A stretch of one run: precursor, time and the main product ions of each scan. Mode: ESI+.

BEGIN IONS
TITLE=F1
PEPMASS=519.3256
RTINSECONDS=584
104.107 64
184.073 100
502.329 11
END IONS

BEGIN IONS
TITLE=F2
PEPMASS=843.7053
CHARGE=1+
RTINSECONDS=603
184.073 99
185.076 18
228.076 5
511.901 6
785.589 7
785.652 100
786.593 14
786.651 19
799.661 5
843.711 10
END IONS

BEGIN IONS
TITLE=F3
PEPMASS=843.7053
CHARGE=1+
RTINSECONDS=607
59.049 5
184.072 72
185.077 10
473.328 4
711.487 4
769.555 17
785.651 100
786.653 18
825.643 6
END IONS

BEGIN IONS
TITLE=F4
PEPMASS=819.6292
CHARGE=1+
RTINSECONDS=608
184.073 100
186.074 25
442.688 18
444.686 35
446.694 13
668.396 15
761.585 11
761.651 19
797.579 20
819.621 35
END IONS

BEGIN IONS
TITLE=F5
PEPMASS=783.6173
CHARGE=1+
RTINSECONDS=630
86.095 6
184.074 100
262.051 9
262.757 6
600.525 5
724.504 4
725.502 4
END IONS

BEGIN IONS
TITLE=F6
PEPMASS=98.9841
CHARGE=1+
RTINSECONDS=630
46.967 13
56.049 14
62.963 26
80.973 100
END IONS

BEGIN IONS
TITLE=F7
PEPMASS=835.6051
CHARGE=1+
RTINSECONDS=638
59.061 38
536.292 15
563.340 23
582.553 29
688.160 28
692.433 45
752.555 80
767.556 87
799.013 17
835.612 100
END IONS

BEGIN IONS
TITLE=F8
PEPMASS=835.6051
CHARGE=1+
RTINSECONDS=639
184.071 72
210.112 35
534.303 14
560.317 32
575.498 39
751.553 21
757.529 11
767.538 39
768.538 58
835.595 100
END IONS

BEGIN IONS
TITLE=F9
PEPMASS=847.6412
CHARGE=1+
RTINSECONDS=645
133.084 23
206.886 100
348.716 39
448.748 46
546.339 33
548.475 27
575.505 29
771.558 33
772.566 25
788.536 25
END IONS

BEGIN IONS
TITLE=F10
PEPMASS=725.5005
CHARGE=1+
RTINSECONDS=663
122.923 7
484.737 8
542.431 14
558.162 7
558.218 7
558.294 100
652.231 11
666.426 16
666.475 5
725.497 50
END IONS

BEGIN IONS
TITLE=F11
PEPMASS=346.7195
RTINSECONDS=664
112.894 100
114.892 34
122.081 6
218.012 8
328.321 5
END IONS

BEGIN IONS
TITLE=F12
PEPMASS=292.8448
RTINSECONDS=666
40.961 17
122.924 100
124.922 56
END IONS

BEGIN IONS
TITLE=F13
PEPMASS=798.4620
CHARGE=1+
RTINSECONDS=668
121.049 6
184.072 10
324.842 5
460.780 6
546.337 9
546.721 7
655.427 9
713.501 14
714.503 100
715.505 35
END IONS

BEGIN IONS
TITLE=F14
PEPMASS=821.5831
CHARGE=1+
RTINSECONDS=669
112.892 34
121.029 100
417.164 36
528.661 73
532.699 72
568.509 72
738.454 65
758.493 56
762.400 36
821.583 51
END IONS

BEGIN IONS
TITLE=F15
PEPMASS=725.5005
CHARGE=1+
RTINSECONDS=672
211.070 5
499.217 19
542.439 9
543.413 7
558.293 100
666.417 7
725.496 14
END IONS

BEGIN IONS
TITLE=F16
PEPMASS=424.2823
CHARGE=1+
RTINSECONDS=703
43.018 37
89.057 40
96.991 100
112.896 50
114.894 42
167.071 45
192.820 15
194.089 20
239.146 98
424.282 13
END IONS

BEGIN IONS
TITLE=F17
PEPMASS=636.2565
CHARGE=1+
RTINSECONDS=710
86.096 5
104.107 25
105.112 8
503.091 6
503.250 17
504.239 4
560.311 17
562.325 100
563.333 18
END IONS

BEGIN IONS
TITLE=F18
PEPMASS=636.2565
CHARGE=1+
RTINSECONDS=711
96.924 4
104.107 31
503.258 19
560.309 23
561.308 5
562.324 100
563.169 5
563.323 5
END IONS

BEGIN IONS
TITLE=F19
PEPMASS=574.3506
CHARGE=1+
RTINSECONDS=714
104.107 100
105.110 15
114.893 7
116.108 9
184.065 7
185.068 8
471.107 8
515.252 44
END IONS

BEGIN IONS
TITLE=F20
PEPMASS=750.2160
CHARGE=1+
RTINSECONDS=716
104.108 11
282.816 6
498.663 6
523.213 6
582.295 100
583.300 13
END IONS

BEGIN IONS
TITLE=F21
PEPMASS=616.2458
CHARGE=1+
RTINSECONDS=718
104.106 50
280.815 35
360.018 18
448.740 13
473.203 37
532.283 100
532.332 12
533.254 11
533.285 18
534.293 16
END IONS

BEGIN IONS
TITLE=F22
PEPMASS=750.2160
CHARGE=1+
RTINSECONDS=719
104.107 33
329.834 4
523.225 16
582.295 100
583.291 12
END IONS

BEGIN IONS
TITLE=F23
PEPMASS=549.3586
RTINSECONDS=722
71.074 4
86.094 7
104.107 100
105.110 16
184.074 34
185.078 11
489.237 7
490.244 18
491.238 5
END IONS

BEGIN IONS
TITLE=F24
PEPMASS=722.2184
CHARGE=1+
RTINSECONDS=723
104.107 65
105.109 11
184.072 94
486.691 17
560.301 11
562.324 100
563.325 42
564.323 55
565.317 12
646.100 16
END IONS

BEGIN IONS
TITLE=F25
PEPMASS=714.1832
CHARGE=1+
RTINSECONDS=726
104.108 27
336.678 7
488.550 9
495.173 8
503.241 17
562.328 100
564.328 25
565.339 9
655.326 15
655.422 7
END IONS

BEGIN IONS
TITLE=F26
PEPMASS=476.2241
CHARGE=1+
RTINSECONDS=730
40.962 73
104.109 40
162.955 17
235.026 9
245.226 6
304.263 27
314.282 24
476.224 100
END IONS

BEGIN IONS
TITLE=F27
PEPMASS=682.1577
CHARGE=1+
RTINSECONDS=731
86.094 8
104.107 42
160.131 13
475.224 13
496.330 7
532.284 7
534.296 100
535.305 19
END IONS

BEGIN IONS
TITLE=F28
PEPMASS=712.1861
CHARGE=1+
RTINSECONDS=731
40.962 5
59.062 8
104.107 46
162.955 14
488.551 6
503.255 17
560.307 17
562.325 100
563.325 16
564.325 31
END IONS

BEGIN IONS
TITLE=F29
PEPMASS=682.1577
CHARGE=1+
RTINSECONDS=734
86.095 4
104.107 29
107.965 5
475.219 14
476.221 4
532.312 7
534.295 100
535.306 8
END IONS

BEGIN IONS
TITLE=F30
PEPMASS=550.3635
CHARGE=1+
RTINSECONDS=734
95.049 39
104.106 100
107.114 60
166.059 31
184.077 83
266.097 67
336.690 28
375.264 39
491.236 89
532.368 36
END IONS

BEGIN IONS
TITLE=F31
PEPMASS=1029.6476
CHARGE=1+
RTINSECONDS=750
86.097 3
104.107 38
476.219 4
510.351 8
520.339 8
534.296 78
535.299 10
599.434 4
1029.637 100
END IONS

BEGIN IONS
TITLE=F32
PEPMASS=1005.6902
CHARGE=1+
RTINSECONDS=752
104.106 16
496.336 7
509.375 9
510.356 14
510.393 8
534.294 25
558.299 12
710.356 8
849.543 5
1005.695 100
END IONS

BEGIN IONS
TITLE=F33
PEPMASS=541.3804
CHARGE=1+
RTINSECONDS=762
104.107 47
105.110 7
184.073 33
185.076 8
479.331 7
483.252 6
483.323 5
496.339 11
497.343 100
498.348 10
END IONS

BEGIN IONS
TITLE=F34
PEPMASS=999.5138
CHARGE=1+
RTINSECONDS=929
106.074 8
140.071 5
286.990 14
667.266 6
835.840 10
931.529 100
932.531 17
940.571 5
954.222 11
999.512 85
END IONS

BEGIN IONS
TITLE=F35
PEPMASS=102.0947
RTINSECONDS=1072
58.066 76
59.073 100
END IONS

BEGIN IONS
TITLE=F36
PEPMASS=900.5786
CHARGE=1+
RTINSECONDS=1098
313.276 42
492.879 96
623.493 100
627.034 94
630.553 32
641.545 59
712.812 20
752.150 21
774.139 41
866.413 75
END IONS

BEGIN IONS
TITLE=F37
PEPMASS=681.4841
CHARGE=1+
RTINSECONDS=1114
45.046 100
59.059 31
151.150 15
209.076 36
213.116 26
413.339 22
482.068 10
556.214 49
590.065 15
681.493 19
END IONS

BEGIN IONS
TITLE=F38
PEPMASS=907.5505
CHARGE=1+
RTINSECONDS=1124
283.056 6
295.035 8
342.296 9
369.378 7
629.542 10
630.383 8
630.554 100
631.347 7
631.546 6
848.572 7
END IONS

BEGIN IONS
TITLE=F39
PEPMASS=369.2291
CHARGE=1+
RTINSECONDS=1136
46.037 71
107.084 71
151.037 100
160.122 63
176.065 40
180.109 33
213.196 58
251.165 46
277.140 50
281.099 38
END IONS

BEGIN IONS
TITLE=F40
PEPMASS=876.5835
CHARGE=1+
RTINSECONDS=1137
374.033 19
545.434 26
599.503 100
601.513 12
617.507 13
741.138 13
808.582 18
809.585 16
809.639 39
831.061 16
END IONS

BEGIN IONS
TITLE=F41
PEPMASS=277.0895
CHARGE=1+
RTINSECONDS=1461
55.018 73
59.068 23
113.059 17
123.113 21
139.070 17
153.071 29
195.117 16
218.075 13
259.116 41
277.088 100
END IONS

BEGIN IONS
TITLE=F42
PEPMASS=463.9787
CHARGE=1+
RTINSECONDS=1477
45.046 27
59.060 8
97.099 7
100.114 16
169.983 82
193.110 6
203.069 13
213.970 5
283.111 10
316.982 100
END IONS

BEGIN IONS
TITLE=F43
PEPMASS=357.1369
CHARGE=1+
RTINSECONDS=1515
59.060 100
93.068 11
95.008 31
97.064 10
123.041 24
197.066 22
256.116 12
268.999 34
298.107 10
338.055 30
END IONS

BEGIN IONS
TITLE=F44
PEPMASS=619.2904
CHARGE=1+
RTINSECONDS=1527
83.086 36
126.020 12
265.010 17
327.172 5
388.076 12
435.279 6
575.493 33
599.994 5
602.251 9
619.288 100
END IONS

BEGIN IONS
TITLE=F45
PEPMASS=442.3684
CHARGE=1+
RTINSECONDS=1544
45.043 34
59.059 59
72.078 34
117.091 69
137.057 19
225.868 39
279.818 100
367.799 60
368.808 24
398.806 30
END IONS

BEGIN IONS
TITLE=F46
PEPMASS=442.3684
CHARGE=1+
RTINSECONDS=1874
45.044 19
59.060 58
178.116 17
197.078 25
237.135 20
279.817 23
313.168 12
358.390 12
367.268 16
367.802 100
END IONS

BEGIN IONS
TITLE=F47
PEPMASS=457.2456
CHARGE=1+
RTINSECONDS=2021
45.034 37
45.044 100
59.059 29
66.007 12
121.049 14
123.041 58
181.086 11
323.059 13
365.990 15
383.143 14
END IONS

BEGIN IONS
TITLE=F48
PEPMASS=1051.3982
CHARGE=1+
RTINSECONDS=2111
104.108 25
272.127 10
280.088 5
298.062 13
537.193 23
794.300 89
795.292 16
806.084 6
921.182 4
1051.396 100
END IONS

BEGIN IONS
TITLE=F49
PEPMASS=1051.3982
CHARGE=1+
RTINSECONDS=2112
155.065 5
258.113 8
280.090 16
537.195 22
794.288 76
795.317 9
796.063 7
913.076 5
997.828 5
1051.397 100
END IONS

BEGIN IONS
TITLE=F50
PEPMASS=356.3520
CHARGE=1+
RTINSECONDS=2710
45.044 11
88.074 5
106.966 5
110.071 12
115.072 12
158.089 9
265.038 11
311.037 13
338.338 18
356.353 100
END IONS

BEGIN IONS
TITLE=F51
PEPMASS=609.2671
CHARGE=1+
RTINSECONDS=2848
130.086 21
147.111 58
363.255 8
365.013 6
433.189 6
463.162 100
464.165 9
511.488 6
565.564 9
609.260 9
END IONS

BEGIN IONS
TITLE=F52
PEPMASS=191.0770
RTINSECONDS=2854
43.020 4
84.078 9
92.047 32
97.066 18
105.066 5
109.074 47
130.085 31
147.119 13
163.038 13
191.077 100
END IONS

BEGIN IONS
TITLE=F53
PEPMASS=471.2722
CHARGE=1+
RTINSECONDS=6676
45.045 100
59.060 59
74.098 18
109.063 12
134.090 20
283.019 7
323.165 15
387.133 15
392.258 10
427.363 10
END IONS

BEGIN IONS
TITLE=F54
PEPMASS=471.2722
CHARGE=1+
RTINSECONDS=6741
45.046 100
59.058 20
67.055 34
88.074 33
97.062 15
228.116 20
304.878 7
397.164 17
409.335 18
426.244 8
END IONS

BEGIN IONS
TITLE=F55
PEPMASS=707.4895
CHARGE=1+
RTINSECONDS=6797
45.044 100
607.379 9
608.381 5
663.467 6
664.439 9
707.493 16
END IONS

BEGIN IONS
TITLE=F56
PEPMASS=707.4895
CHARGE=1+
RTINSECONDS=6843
45.045 100
59.060 9
123.941 16
208.985 7
291.155 4
664.456 8
707.491 18
END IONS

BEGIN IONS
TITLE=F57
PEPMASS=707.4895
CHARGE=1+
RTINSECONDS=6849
45.046 100
59.060 33
152.068 5
177.131 15
387.152 13
437.219 7
569.947 12
607.389 27
663.458 22
707.486 83
END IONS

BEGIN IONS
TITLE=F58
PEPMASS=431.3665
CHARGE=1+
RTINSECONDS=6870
45.045 100
47.069 7
59.062 40
69.032 18
89.058 8
119.085 39
124.121 13
133.085 24
135.079 25
181.129 12
END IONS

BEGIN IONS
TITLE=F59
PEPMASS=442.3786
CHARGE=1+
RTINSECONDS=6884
45.046 75
59.059 100
97.064 39
123.043 13
133.085 21
193.080 21
219.213 13
237.131 11
323.291 11
424.997 30
END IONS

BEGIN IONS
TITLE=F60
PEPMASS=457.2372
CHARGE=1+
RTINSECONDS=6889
45.045 32
59.050 26
59.060 100
147.111 38
148.121 29
185.131 37
193.116 37
257.265 17
359.262 21
457.238 28
END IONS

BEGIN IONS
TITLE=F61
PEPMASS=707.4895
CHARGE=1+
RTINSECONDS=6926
45.045 100
59.061 10
159.135 5
175.134 10
337.254 4
495.258 7
551.336 7
663.465 11
664.451 6
707.486 32
END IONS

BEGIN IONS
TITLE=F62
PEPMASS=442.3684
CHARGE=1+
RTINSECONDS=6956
45.045 45
59.060 100
89.062 32
100.076 24
102.125 12
116.051 8
194.105 10
262.263 8
269.135 20
320.300 13
END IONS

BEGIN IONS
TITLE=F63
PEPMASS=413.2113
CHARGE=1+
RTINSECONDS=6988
45.046 100
59.059 42
60.064 53
88.048 11
112.118 37
147.073 16
176.148 18
239.957 11
265.180 13
413.209 34
END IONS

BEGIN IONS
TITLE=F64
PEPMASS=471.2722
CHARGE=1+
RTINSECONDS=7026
45.045 41
45.051 17
59.060 100
124.088 69
124.108 45
134.084 8
167.068 27
195.025 61
209.149 46
427.175 28
END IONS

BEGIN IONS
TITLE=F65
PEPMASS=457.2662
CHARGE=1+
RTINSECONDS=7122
45.045 48
59.061 100
127.106 5
193.073 9
211.097 12
225.167 10
267.119 12
291.178 12
439.307 11
END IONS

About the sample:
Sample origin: Homo sapiens
MS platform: 6545 Q-TOF LC/MS
Dose: 10 uL injection
Project: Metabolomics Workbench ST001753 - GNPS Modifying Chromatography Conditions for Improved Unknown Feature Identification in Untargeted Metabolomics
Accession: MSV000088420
